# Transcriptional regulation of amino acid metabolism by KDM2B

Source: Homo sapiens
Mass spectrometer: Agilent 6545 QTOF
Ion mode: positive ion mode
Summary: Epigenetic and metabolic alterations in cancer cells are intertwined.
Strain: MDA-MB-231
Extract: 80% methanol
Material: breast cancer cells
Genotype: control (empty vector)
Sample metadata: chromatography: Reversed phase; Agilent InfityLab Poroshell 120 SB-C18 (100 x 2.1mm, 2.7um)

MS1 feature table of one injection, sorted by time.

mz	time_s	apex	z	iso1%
288.195	574	2.8e5	-	-
180.159	575	9.9e5	-	-
107.070	575	4.0e5	-	-
252.197	575	2.8e5	-	-
320.206	575	2.1e5	1	24
582.064	575	6.6e5	-	-
581.814	575	5.3e5	2	87
775.414	575	5.2e5	3	143
335.105	576	3.4e5	-	-
234.133	576	2.0e5	-	-
352.131	577	2.2e5	-	-
663.130	578	3.9e5	-	-
662.879	578	2.1e5	2	116
292.175	578	1.6e5	-	-
346.222	578	4.5e5	1	16
290.597	578	3.6e5	-	-
161.096	578	2.6e5	-	-
288.179	579	2.3e5	-	-
316.211	579	1.9e5	-	-
183.078	580	1.3e6	1	13
254.102	580	1.2e6	1	13
282.133	580	5.7e5	-	-
290.195	580	3.2e5	1	19
237.075	580	1.8e5	-	-
290.932	580	1.8e5	-	-
101.060	581	5.4e5	-	-
262.164	581	4.4e5	1	12
390.247	582	1.8e5	-	-
218.138	583	1.9e5	-	-
479.285	583	1.2e6	1	28
195.086	583	2.9e5	-	-
213.112	583	2.5e5	-	-
550.324	584	1.8e5	1	31
134.996	585	4.4e5	-	-
358.269	585	2.2e5	1	19
360.237	585	3.0e5	1	17
304.175	585	2.0e5	-	-
371.196	585	1.6e5	-	-
893.478	586	1.2e6	2	99
169.086	586	8.6e5	-	-
